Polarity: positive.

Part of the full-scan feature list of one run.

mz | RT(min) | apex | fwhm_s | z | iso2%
282.119 | 0.40 | 6.5e3 | 2 | - | -
205.100 | 0.41 | 4.5e4 | 2 | - | -
146.026 | 0.41 | 1.9e4 | 2 | - | -
368.934 | 0.41 | 6.9e3 | 3 | - | -
145.049 | 0.41 | 6.3e3 | 2 | - | -
270.955 | 0.41 | 2.2e4 | 7 | - | -
161.980 | 0.41 | 1.1e4 | 9 | - | -
193.930 | 0.41 | 1.1e4 | 9 | 1 | -
136.931 | 0.43 | 3.1e4 | 9 | - | -
204.997 | 0.44 | 7.5e3 | 5 | - | -
169.035 | 0.46 | 7.0e3 | 5 | - | -
195.968 | 0.47 | 2.1e4 | 9 | - | -
218.983 | 0.47 | 1.6e4 | 7 | - | -
172.975 | 0.47 | 1.1e4 | 6 | - | -
306.999 | 0.48 | 1.3e4 | 3 | - | -
232.013 | 0.48 | 8.3e3 | 3 | - | -
128.950 | 0.49 | 1.4e4 | 8 | - | -
141.958 | 0.50 | 2.2e4 | 9 | - | -
110.008 | 0.51 | 1.9e4 | 7 | - | -
236.073 | 0.51 | 1.2e4 | 7 | - | -
156.041 | 0.51 | 6.9e3 | 4 | - | -
128.018 | 0.52 | 1.1e4 | 5 | - | -
298.046 | 0.52 | 1.0e5 | 2 | - | -
316.056 | 0.52 | 3.7e4 | 1 | - | -
88.952 | 0.52 | 2.5e4 | 1 | - | -
141.000 | 0.52 | 2.2e4 | 2 | - | -
77.038 | 0.52 | 1.6e4 | 2 | - | -
88.021 | 0.52 | 1.1e4 | 1 | - | -
160.133 | 0.53 | 2.0e4 | 2 | - | -
152.056 | 0.53 | 1.1e4 | 2 | - | -
125.069 | 0.53 | 6.2e3 | 3 | - | -
202.038 | 0.53 | 1.3e4 | 2 | - | -
196.986 | 0.54 | 2.6e4 | 2 | - | -
150.981 | 0.54 | 7.7e3 | 1 | - | -
390.987 | 0.54 | 7.3e3 | 1 | - | -
205.100 | 0.54 | 6.0e4 | 2 | - | -
371.112 | 0.54 | 3.4e4 | 1 | - | -
361.182 | 0.54 | 1.8e4 | 2 | 1 | -
327.064 | 0.54 | 1.7e4 | 2 | - | -
186.111 | 0.54 | 1.6e4 | 1 | - | -
146.027 | 0.54 | 1.5e4 | 2 | - | -
192.008 | 0.54 | 1.2e4 | 1 | - | -
210.017 | 0.54 | 1.1e4 | 2 | - | -
189.124 | 0.54 | 9.3e3 | 1 | - | -
368.991 | 0.54 | 8.8e3 | 2 | - | -
427.095 | 0.54 | 8.8e3 | 3 | 1 | -
331.044 | 0.54 | 8.6e3 | 1 | - | -
112.050 | 0.55 | 2.6e4 | 2 | - | -
124.038 | 0.55 | 1.6e4 | 1 | - | -
324.057 | 0.55 | 1.5e4 | 2 | - | -
319.008 | 0.55 | 7.6e3 | 1 | - | -
201.007 | 0.55 | 3.8e4 | 2 | - | -
110.012 | 0.55 | 3.5e4 | 2 | - | -
237.027 | 0.55 | 3.4e4 | 2 | - | -
226.961 | 0.55 | 3.3e4 | 3 | - | -
110.975 | 0.55 | 2.7e4 | 3 | - | -
128.986 | 0.55 | 2.1e4 | 2 | - | -
309.049 | 0.55 | 1.9e4 | 2 | - | -
236.070 | 0.55 | 1.6e4 | 3 | - | -
154.035 | 0.55 | 7.5e3 | 3 | - | -
113.963 | 0.56 | 2.9e4 | 186 | 1 | 4
152.002 | 0.56 | 2.9e4 | 2 | 1 | -
170.012 | 0.56 | 2.6e4 | 3 | 1 | -
188.022 | 0.56 | 2.3e4 | 3 | - | -
136.023 | 0.56 | 1.9e4 | 2 | - | -
297.013 | 0.56 | 1.5e4 | 3 | - | -
252.988 | 0.56 | 9.0e3 | 3 | - | -
173.011 | 0.56 | 8.8e3 | 2 | - | -
315.023 | 0.56 | 6.4e3 | 2 | - | -
346.997 | 0.57 | 1.5e4 | 3 | - | -
441.108 | 0.57 | 1.2e4 | 2 | - | -
302.969 | 0.57 | 7.6e3 | 3 | - | -
150.059 | 0.57 | 6.7e4 | 2 | 1 | -
96.044 | 0.57 | 9.2e3 | 2 | - | -
265.023 | 0.59 | 4.0e4 | 4 | - | -
324.043 | 0.59 | 2.3e4 | 2 | 1 | -
409.001 | 0.60 | 4.4e4 | 2 | 1 | 4
193.003 | 0.60 | 3.3e4 | 3 | - | -
237.986 | 0.60 | 2.4e4 | 2 | - | -
156.021 | 0.60 | 1.7e4 | 3 | - | -
247.138 | 0.60 | 1.4e4 | 3 | - | -
224.039 | 0.60 | 1.1e4 | 2 | - | -
401.062 | 0.60 | 9.5e3 | 3 | - | -
288.029 | 0.60 | 8.6e3 | 3 | - | -
94.039 | 0.60 | 7.5e3 | 3 | - | -
110.034 | 0.60 | 5.6e4 | 3 | - | -
357.036 | 0.60 | 5.3e4 | 2 | 1 | 4
311.030 | 0.60 | 4.6e4 | 2 | 1 | -
374.025 | 0.60 | 3.9e4 | 2 | 1 | -
205.020 | 0.60 | 3.1e4 | 3 | - | -
138.671 | 0.60 | 1.4e4 | 2 | - | -
120.019 | 0.60 | 1.4e4 | 3 | 1 | -
236.970 | 0.60 | 1.3e4 | 2 | - | -
292.001 | 0.60 | 1.1e4 | 2 | 2 | -
341.058 | 0.60 | 1.0e4 | 2 | 1 | -
327.002 | 0.60 | 8.4e3 | 2 | - | -
239.006 | 0.60 | 7.6e3 | 3 | - | -
206.021 | 0.60 | 6.6e3 | 2 | - | -
216.017 | 0.60 | 6.6e3 | 3 | - | -
117.518 | 0.61 | 1.2e4 | 3 | - | -
108.513 | 0.61 | 9.0e3 | 3 | - | -
229.155 | 0.64 | 8.9e3 | 2 | 1 | -
229.152 | 0.64 | 8.8e3 | 4 | 1 | -
110.008 | 0.65 | 2.1e4 | 2 | - | -
282.119 | 0.67 | 3.8e4 | 3 | 1 | -
150.077 | 0.67 | 1.3e4 | 3 | - | -
236.995 | 0.68 | 4.9e4 | 4 | - | -
250.025 | 0.68 | 8.9e3 | 3 | - | -
130.050 | 0.68 | 5.0e4 | 4 | - | -
136.014 | 0.68 | 4.9e4 | 3 | - | -
110.034 | 0.68 | 2.9e4 | 2 | - | -
320.030 | 0.68 | 1.5e4 | 3 | - | -
269.529 | 0.68 | 1.0e4 | 3 | - | -
343.025 | 0.68 | 9.9e3 | 3 | - | -
273.038 | 0.68 | 9.4e3 | 3 | - | -
172.014 | 0.68 | 7.9e3 | 3 | 2 | -
297.038 | 0.68 | 7.9e3 | 3 | - | -
366.036 | 0.68 | 7.7e3 | 3 | - | -
227.032 | 0.68 | 7.3e3 | 2 | - | -
258.031 | 0.68 | 6.3e3 | 3 | - | -
232.013 | 0.69 | 1.5e4 | 4 | - | -
288.962 | 0.69 | 9.2e3 | 2 | - | -
167.997 | 0.69 | 8.0e3 | 4 | - | -
84.044 | 0.69 | 7.9e3 | 4 | - | -
209.023 | 0.69 | 6.8e3 | 4 | - | -
198.023 | 0.69 | 6.2e3 | 4 | - | -
290.135 | 0.70 | 1.1e4 | 4 | 1 | -
241.153 | 0.70 | 6.9e3 | 4 | 1 | -
229.976 | 0.70 | 6.8e3 | 4 | - | -
249.152 | 0.73 | 2.1e4 | 6 | - | -
128.951 | 0.74 | 1.7e4 | 207 | - | -
214.917 | 0.75 | 1.4e4 | 12 | - | -
142.975 | 0.75 | 9.4e3 | 12 | - | -
202.180 | 0.76 | 6.3e4 | 4 | 1 | -
206.048 | 0.79 | 5.2e4 | 5 | 1 | 6
113.034 | 0.81 | 5.9e4 | 6 | - | -
210.018 | 0.81 | 1.2e4 | 6 | - | -
412.980 | 0.81 | 6.4e3 | 7 | - | -
181.025 | 0.81 | 6.4e3 | 3 | - | -
346.018 | 0.82 | 1.5e4 | 7 | - | -
261.057 | 0.82 | 4.3e4 | 7 | - | -
171.534 | 0.82 | 3.3e4 | 6 | 2 | -
380.996 | 0.82 | 1.2e4 | 6 | 1 | -
152.056 | 0.83 | 7.0e4 | 8 | - | -
264.051 | 0.83 | 3.1e4 | 5 | 2 | -
347.039 | 0.83 | 1.2e4 | 7 | - | -
150.980 | 0.83 | 6.5e3 | 3 | - | -
203.007 | 0.83 | 1.4e4 | 4 | - | -
364.063 | 0.83 | 1.2e4 | 10 | - | -
162.528 | 0.84 | 2.7e4 | 6 | 2 | -
313.051 | 0.84 | 2.4e4 | 6 | 1 | -
386.084 | 0.84 | 7.1e3 | 4 | 2 | -
405.058 | 0.84 | 1.7e4 | 4 | 2 | -
192.007 | 0.84 | 1.5e4 | 6 | - | -
573.098 | 0.84 | 1.2e4 | 4 | 1 | 8
527.093 | 0.84 | 7.5e3 | 3 | - | -
283.024 | 0.85 | 1.6e4 | 6 | - | -
196.986 | 0.85 | 1.0e4 | 6 | - | -
373.559 | 0.85 | 6.6e3 | 3 | 2 | -
464.097 | 0.85 | 2.2e4 | 3 | 1 | -
148.045 | 0.86 | 1.1e4 | 4 | 1 | -
91.054 | 0.86 | 5.0e4 | 4 | 1 | -
95.049 | 0.86 | 4.8e4 | 4 | 1 | -
204.062 | 0.86 | 1.5e4 | 4 | 1 | -
118.065 | 0.86 | 1.4e4 | 4 | - | -
121.064 | 0.86 | 1.2e4 | 4 | 1 | -
266.033 | 0.87 | 3.7e4 | 3 | - | -
401.100 | 0.87 | 9.9e3 | 3 | - | -
317.997 | 0.87 | 9.6e3 | 4 | - | -
387.069 | 0.89 | 7.3e3 | 3 | 1 | -
324.076 | 0.89 | 8.5e3 | 2 | 1 | -
173.029 | 0.91 | 1.8e4 | 4 | 1 | -
344.057 | 0.91 | 1.1e4 | 5 | - | -
331.001 | 0.91 | 8.7e3 | 4 | - | -
202.038 | 0.91 | 8.3e3 | 4 | - | -
265.060 | 0.91 | 7.1e3 | 2 | - | -
360.027 | 0.91 | 7.0e3 | 5 | 1 | -
204.979 | 0.91 | 6.9e3 | 3 | - | -
464.073 | 0.91 | 6.5e3 | 3 | 1 | 45
247.048 | 0.92 | 4.3e4 | 3 | - | -
203.023 | 0.92 | 2.1e4 | 3 | - | -
389.044 | 0.92 | 1.5e4 | 3 | 1 | -
322.076 | 0.92 | 1.1e4 | 5 | - | -
351.094 | 0.92 | 1.1e4 | 3 | - | -
240.975 | 0.92 | 1.0e4 | 3 | - | -
187.045 | 0.92 | 8.3e3 | 2 | 1 | -
143.001 | 0.92 | 7.9e3 | 2 | - | -
166.018 | 0.92 | 7.7e3 | 2 | - | -
189.007 | 0.92 | 6.8e4 | 4 | 1 | -
132.101 | 0.92 | 2.9e4 | 3 | 1 | -
274.097 | 0.92 | 7.7e3 | 2 | - | -
416.088 | 0.92 | 6.6e3 | 2 | 1 | -
86.096 | 0.93 | 2.7e4 | 3 | 1 | -
272.960 | 0.94 | 8.3e3 | 5 | - | -
176.037 | 0.97 | 9.0e3 | 3 | - | -
298.040 | 0.97 | 7.7e3 | 21 | - | -
233.043 | 0.99 | 8.5e3 | 2 | - | -
275.090 | 0.99 | 6.8e3 | 4 | - | -
132.102 | 1.00 | 9.4e4 | 3 | 1 | -
216.056 | 1.00 | 7.3e4 | 2 | 1 | -
